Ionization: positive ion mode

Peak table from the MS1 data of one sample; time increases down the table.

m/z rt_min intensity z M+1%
552.506 16.89 6.9e1 - -
605.529 16.89 5.3e1 - -
706.622 16.89 5.0e1 - -
551.485 16.89 3.8e1 - -
673.584 16.89 3.4e1 - -
573.464 16.89 2.7e1 - -
527.496 16.89 1.6e1 - -
103.961 16.89 1.2e1 - -
550.495 16.90 6.2e1 - -
577.497 16.90 4.2e1 - -
129.990 16.90 3.6e1 - -
744.636 16.90 3.4e1 - -
546.460 16.90 2.9e1 - -
681.630 16.90 2.7e1 - -
568.531 16.90 7.0e1 - -
671.556 16.90 4.3e1 - -
600.482 16.90 3.9e1 - -
615.505 16.90 3.5e1 - -
695.556 16.90 2.4e1 - -
480.425 16.90 1.4e1 - -
147.936 16.90 1.4e1 - -
566.516 16.91 7.3e1 - -
646.563 16.91 5.7e1 - -
619.533 16.91 5.3e1 - -
607.547 16.91 5.3e1 - -
670.561 16.91 3.9e1 - -
545.434 16.91 1.9e1 - -
648.580 16.92 7.5e1 - -
645.550 16.92 4.7e1 - -
589.493 16.92 4.3e1 - -
586.479 16.92 3.9e1 - -
601.497 16.92 3.0e1 - -
186.145 16.92 2.5e1 - -
662.588 16.93 6.8e1 - -
647.555 16.93 6.0e1 - -
536.481 16.93 5.7e1 - -
619.545 16.93 5.5e1 - -
538.499 16.93 5.2e1 - -
690.626 16.93 4.5e1 - -
391.266 16.93 3.8e1 - -
710.613 16.93 3.0e1 - -
559.464 16.93 2.6e1 - -
149.933 16.93 1.3e1 - -
674.596 16.94 6.4e1 - -
590.510 16.94 6.3e1 - -
562.493 16.94 5.9e1 - -
565.505 16.94 4.2e1 - -
603.504 16.94 4.1e1 - -
696.568 16.94 3.6e1 - -
611.579 16.94 3.5e1 - -
627.492 16.94 3.2e1 - -
657.564 16.94 2.7e1 - -
326.859 16.94 1.8e1 - -
492.420 16.94 1.6e1 - -
768.633 16.94 1.3e1 - -
226.943 16.95 5.2e1 - -
617.529 16.95 4.3e1 - -
158.963 16.95 4.1e1 - -
567.522 16.95 4.1e1 - -
659.556 16.95 3.5e1 - -
522.468 16.95 3.4e1 - -
599.467 16.95 2.6e1 - -
525.486 16.95 2.4e1 - -
550.481 16.95 5.5e1 - -
684.576 16.95 3.6e1 - -
536.462 16.95 3.2e1 - -
469.891 16.95 2.6e1 - -
692.622 16.96 4.2e1 - -
600.505 16.97 3.0e1 - -
175.144 16.98 4.5e1 - -
523.459 16.98 2.2e1 - -
392.293 16.99 7.4e1 - -
211.164 16.99 4.8e1 - -
549.456 16.99 2.3e1 - -
1021.553 16.99 1.6e1 - -
390.276 17.00 4.5e1 - -
951.483 17.00 1.2e1 - -
408.290 17.01 6.4e1 - -
268.254 17.01 5.8e1 - -
109.105 17.01 1.3e1 - -
583.429 17.01 1.3e1 - -
904.678 17.01 2.3e1 - -
575.356 17.01 1.7e1 - -
799.607 17.02 2.3e1 - -
800.631 17.02 2.2e1 - -
498.466 17.02 2.0e1 - -
515.309 17.02 1.8e1 - -
570.554 17.03 2.6e1 - -
633.553 17.04 5.8e1 - -
621.379 17.04 3.2e1 - -
639.623 17.04 3.1e1 - -
598.565 17.04 2.7e1 - -
821.470 17.04 2.6e1 - -
685.582 17.05 2.7e1 - -
562.491 17.06 5.7e1 - -
720.645 17.06 4.6e1 - -
718.651 17.06 4.5e1 - -
573.466 17.06 2.7e1 - -
789.440 17.06 4.9e1 - -
714.611 17.06 3.8e1 - -
689.612 17.06 3.7e1 - -
197.974 17.06 1.7e1 - -
621.557 17.07 6.0e1 - -
614.505 17.07 5.3e1 - -
642.538 17.07 4.6e1 - -
656.546 17.07 4.4e1 - -
553.500 17.07 3.8e1 - -
586.481 17.07 3.7e1 - -
569.539 17.07 3.4e1 - -
607.538 17.08 7.3e1 - -
690.615 17.08 6.8e1 - -
644.560 17.08 6.6e1 - -
593.534 17.08 6.3e1 - -
548.471 17.08 6.0e1 - -
700.609 17.08 4.9e1 - -
701.593 17.08 2.6e1 - -
527.489 17.08 2.3e1 - -
720.565 17.08 2.1e1 - -
468.411 17.08 1.8e1 - -
504.415 17.08 1.8e1 - -
588.496 17.09 6.2e1 - -
510.464 17.09 4.1e1 - -
521.446 17.09 2.8e1 - -
859.534 17.09 2.8e1 - -
401.919 17.09 2.4e1 - -
591.517 17.10 6.6e1 - -
712.606 17.10 4.5e1 - -
368.364 17.10 4.4e1 - -
597.565 17.10 3.5e1 - -
182.186 17.10 3.4e1 - -
701.625 17.10 3.1e1 - -
555.516 17.10 2.4e1 - -
617.525 17.11 5.5e1 - -
672.582 17.11 5.3e1 - -
659.575 17.11 4.9e1 - -
560.474 17.11 4.7e1 - -
546.456 17.11 4.4e1 - -
522.467 17.11 4.3e1 - -
619.540 17.12 7.1e1 - -
747.456 17.12 6.5e1 1 61
144.985 17.12 5.8e1 - -
801.482 17.12 4.5e1 - -
229.137 17.12 3.6e1 - -
102.134 17.12 2.5e1 - -
529.399 17.12 1.7e1 - -
257.115 17.12 1.2e1 - -
621.564 17.12 7.2e1 - -
645.546 17.12 5.4e1 - -
708.651 17.12 4.7e1 - -
653.522 17.12 3.1e1 - -
727.632 17.12 2.0e1 - -
493.410 17.12 1.4e1 - -
623.568 17.13 7.3e1 - -
526.493 17.13 5.1e1 - -
665.607 17.13 5.1e1 - -
549.476 17.13 4.1e1 - -
498.471 17.13 3.3e1 - -
531.404 17.13 3.2e1 - -
471.309 17.13 2.6e1 - -
102.093 17.13 2.4e1 - -
687.156 17.13 1.8e1 - -
616.528 17.14 6.7e1 - -
678.636 17.14 6.4e1 - -
706.628 17.14 5.7e1 - -
671.566 17.14 4.4e1 - -
625.600 17.14 3.4e1 - -
528.512 17.14 3.3e1 - -
523.459 17.14 3.3e1 - -
715.612 17.14 2.6e1 - -
217.104 17.14 2.0e1 - -
630.536 17.15 7.6e1 - -
554.520 17.15 7.5e1 1 44
635.566 17.15 7.4e1 - -
600.495 17.15 5.3e1 - -
657.556 17.15 4.3e1 - -
102.130 17.15 3.4e1 - -
496.453 17.15 3.4e1 - -
903.677 17.15 2.8e1 - -
490.393 17.15 1.4e1 - -
633.554 17.16 7.3e1 - -
692.640 17.16 7.2e1 - -
649.590 17.16 6.0e1 - -
574.486 17.16 5.6e1 - -
553.503 17.16 4.6e1 - -
537.468 17.16 3.7e1 - -
611.585 17.16 3.5e1 - -
778.731 17.16 1.4e1 - -
444.302 17.16 1.4e1 - -
631.539 17.17 6.4e1 - -
657.544 17.17 4.8e1 - -
229.131 17.17 3.0e1 - -
544.442 17.17 3.0e1 - -
541.503 17.17 2.3e1 - -
186.141 17.17 1.4e1 - -
601.494 17.17 5.1e1 - -
716.621 17.17 5.1e1 - -
748.649 17.17 5.0e1 - -
551.496 17.17 4.7e1 - -
512.481 17.17 4.6e1 - -
744.652 17.17 4.2e1 - -
